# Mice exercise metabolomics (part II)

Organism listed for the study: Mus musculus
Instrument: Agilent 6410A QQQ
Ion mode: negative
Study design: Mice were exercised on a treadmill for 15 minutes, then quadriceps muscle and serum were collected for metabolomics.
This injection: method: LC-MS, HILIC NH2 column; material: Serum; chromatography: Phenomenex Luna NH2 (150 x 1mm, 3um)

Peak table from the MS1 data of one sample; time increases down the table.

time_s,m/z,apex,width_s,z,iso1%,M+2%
433,473.283,2.2e3,135,-,-,-
433,275.114,2.1e3,14,-,-,-
433,489.271,1.2e3,12,-,-,-
434,463.243,1.6e3,16,-,-,-
434,357.192,1.5e3,9,-,-,-
435,277.138,1.6e3,30,-,-,-
435,493.259,1.6e3,102,-,-,-
435,479.257,1.4e3,8,-,-,-
435,481.256,1.2e3,20,-,-,-
436,445.241,1.2e3,23,-,-,-
437,449.243,1.7e3,10,-,-,-
437,419.216,1.5e3,11,-,-,-
437,461.253,1.4e3,10,-,-,-
437,261.136,1.4e3,6,-,-,-
438,208.942,2.4e3,53,-,-,-
438,259.129,1.9e3,8,-,-,-
438,211.078,1.6e3,20,-,-,-
438,467.255,1.2e3,10,-,-,-
439,403.207,1.9e3,94,-,-,-
439,213.192,1.6e3,8,-,-,-
439,806.992,1.4e3,769,-,-,-
439,291.130,1.3e3,8,-,-,-
439,453.240,1.2e3,10,-,-,-
440,431.233,1.7e3,6,-,-,-
440,286.110,1.6e3,77,-,-,-
441,333.163,2.5e3,58,-,-,-
441,271.103,2.2e3,6,-,-,-
441,173.047,1.9e3,17,-,-,-
441,299.167,1.5e3,9,-,-,-
442,405.216,1.6e3,6,-,-,-
442,261.131,1.3e3,8,-,-,-
443,136.997,1.3e3,10,-,-,-
444,275.120,2.4e3,18,-,-,-
444,339.194,1.5e3,17,-,-,-
444,505.275,1.3e3,7,-,-,-
444,523.281,1.2e3,29,-,-,-
445,373.197,2.0e3,28,-,-,-
445,331.158,1.8e3,27,-,-,-
445,273.131,1.7e3,10,-,-,-
445,431.227,1.6e3,16,-,-,-
445,405.210,1.6e3,8,-,-,-
445,451.236,1.4e3,63,-,-,-
445,417.222,1.3e3,6,-,-,-
445,357.193,1.2e3,7,-,-,-
446,347.180,2.0e3,18,-,-,-
446,130.999,1.5e3,54,-,-,-
446,165.030,1.4e3,19,-,-,-
446,393.209,1.3e3,11,-,-,-
446,267.239,1.3e3,30,-,-,-
446,495.258,1.2e3,18,-,-,-
446,379.201,1.2e3,17,-,-,-
447,287.117,1.3e3,12,-,-,-
447,168.972,1.2e3,61,-,-,-
448,387.206,1.5e3,13,-,-,-
448,176.935,1.4e3,33,-,-,-
448,371.189,1.4e3,8,-,-,-
449,195.039,2.2e3,38,-,-,-
449,259.126,1.9e3,16,-,-,-
449,225.085,1.6e3,9,-,-,-
450,251.136,1.9e3,25,-,-,-
450,215.046,1.3e3,36,-,-,-
451,409.215,1.7e3,13,-,-,-
451,317.161,1.6e3,14,-,-,-
451,297.150,1.5e3,17,-,-,-
452,187.105,1.9e3,114,-,-,-
452,318.156,1.4e3,12,-,-,-
452,475.273,1.2e3,11,-,-,-
453,447.236,2.2e3,7,-,-,-
453,331.164,1.7e3,5,-,-,-
453,505.266,1.5e3,9,-,-,-
453,243.126,1.4e3,13,-,-,-
453,326.042,1.3e3,10,-,-,-
454,391.207,2.0e3,92,-,-,-
454,315.157,1.7e3,23,-,-,-
454,521.280,1.3e3,22,-,-,-
455,141.020,2.4e3,16,-,-,-
455,225.168,1.4e3,22,-,-,-
456,209.074,2.2e3,11,-,-,-
456,359.186,1.5e3,5,-,-,-
456,461.252,1.4e3,9,-,-,-
456,334.157,1.3e3,66,-,-,-
456,968.002,1.2e3,141,-,-,-
457,421.220,2.2e3,35,-,-,-
457,297.251,1.3e3,17,-,-,-
458,185.091,2.0e3,56,-,-,-
458,447.244,1.8e3,22,1,45,103
458,477.251,1.6e3,23,-,-,-
458,331.171,1.5e3,7,-,-,-
458,197.005,1.4e3,50,-,-,-
459,389.194,2.3e3,22,-,-,-
459,273.136,1.8e3,21,-,-,-
459,173.085,1.8e3,34,-,-,-
459,417.219,1.7e3,12,-,-,-
459,487.258,1.4e3,20,-,-,-
459,387.201,1.3e3,12,-,-,-
460,271.107,2.2e3,14,-,-,-
460,241.120,1.9e3,12,-,-,-
460,431.231,1.7e3,40,-,-,-
460,286.917,1.3e3,14,-,-,-
460,491.270,1.3e3,8,-,-,-
460,295.171,1.2e3,24,-,-,-
461,122.974,2.3e3,76,-,-,-
461,185.160,2.0e3,315,-,-,-
461,225.114,1.4e3,6,-,-,-
461,463.251,1.3e3,7,-,-,-
461,176.936,1.3e3,29,-,-,-
461,215.045,1.3e3,55,-,-,-
462,405.216,1.7e3,18,-,-,-
462,357.199,1.3e3,11,-,-,-
462,377.205,1.3e3,7,-,-,-
463,359.180,1.6e3,11,-,-,-
463,318.160,1.3e3,37,-,-,-
463,230.993,1.3e3,16,-,-,-
463,535.290,1.2e3,24,-,-,-
464,329.163,1.8e3,13,-,-,-
464,421.223,1.7e3,7,-,-,-
464,201.083,1.4e3,40,-,-,-
464,311.171,1.4e3,16,-,-,-
464,188.948,1.4e3,27,-,-,-
465,211.073,1.8e3,19,-,-,-
465,375.190,1.7e3,26,-,-,-
465,387.203,1.6e3,28,-,-,-
465,433.243,1.5e3,13,-,-,-
465,213.191,1.5e3,11,-,-,-
466,279.236,1.2e3,12,-,-,-
467,337.208,1.3e3,25,-,-,-
467,465.253,1.3e3,7,-,-,-
468,251.135,1.9e3,15,-,-,-
468,521.278,1.4e3,34,-,-,-
468,199.105,1.2e3,10,-,-,-
469,208.942,2.3e3,86,-,-,-
469,333.167,2.0e3,9,-,-,-
469,259.125,1.7e3,4,-,-,-
469,339.199,1.5e3,6,-,-,-
469,343.175,1.4e3,10,-,-,-
469,505.270,1.2e3,16,-,-,-
470,373.193,2.0e3,41,-,-,-
470,213.186,1.6e3,10,-,-,-
470,475.279,1.4e3,16,-,-,-
471,463.245,1.6e3,30,-,-,-
471,435.229,1.5e3,7,-,-,-
471,133.006,1.3e3,70,-,-,-
471,136.994,1.2e3,29,-,-,-
472,255.034,1.9e3,67,-,-,-
472,289.134,1.8e3,50,-,-,-
472,315.151,1.6e3,7,-,-,-
472,277.132,1.6e3,9,-,-,-
473,509.267,1.4e3,23,-,-,-
474,419.020,1.2e3,35,-,-,-
475,361.190,1.6e3,12,-,-,-
475,493.255,1.3e3,10,-,-,-
475,489.268,1.2e3,9,-,-,-
476,347.178,2.1e3,35,-,-,-
476,539.285,1.4e3,21,-,-,-
476,363.190,1.3e3,27,-,-,-
476,341.120,1.2e3,19,-,-,-
477,345.169,1.9e3,29,-,-,-
477,419.211,1.4e3,15,-,-,-
477,487.274,1.4e3,14,-,-,-
477,469.250,1.3e3,12,-,-,-
477,155.108,1.2e3,19,-,-,-
478,251.130,1.8e3,6,-,-,-
478,489.276,1.5e3,12,-,-,-
478,367.361,1.3e3,37,-,-,-
478,261.136,1.3e3,30,-,-,-
478,330.994,1.2e3,30,-,-,-
479,432.257,1.2e3,16,-,-,-
480,409.211,1.9e3,94,-,-,-
480,329.168,1.7e3,19,-,-,-
480,465.245,1.3e3,8,-,-,-
481,134.980,1.8e3,95,-,-,-
481,326.039,1.7e3,126,-,-,-
481,331.161,1.6e3,39,-,-,-
481,389.201,1.6e3,9,-,-,-
481,449.245,1.5e3,21,-,-,-
481,351.220,1.5e3,11,-,-,-
481,477.251,1.4e3,6,-,-,-
481,165.031,1.3e3,17,-,-,-
482,433.234,1.2e3,5,-,-,-
483,173.048,2.1e3,43,-,-,-
483,417.230,1.4e3,14,-,-,-
483,279.166,1.4e3,27,-,-,-
484,173.045,1.9e3,7,-,-,-
484,131.000,1.5e3,161,-,-,-
484,176.935,1.4e3,45,-,-,-
484,243.130,1.3e3,15,-,-,-
486,176.990,2.0e3,103,-,-,-
486,405.210,1.5e3,26,-,-,-
486,435.233,1.4e3,16,-,-,-
487,375.194,1.6e3,6,-,-,-
487,299.159,1.3e3,7,-,-,-
487,286.113,1.3e3,8,-,-,-
487,313.151,1.2e3,6,-,-,-
488,359.182,1.6e3,85,-,-,-
488,329.164,1.6e3,9,-,-,-
488,339.194,1.4e3,36,-,-,-
488,449.250,1.4e3,6,-,-,-
488,226.925,1.3e3,7,-,-,-
489,273.135,1.9e3,19,-,-,-
489,407.207,1.6e3,6,-,-,-
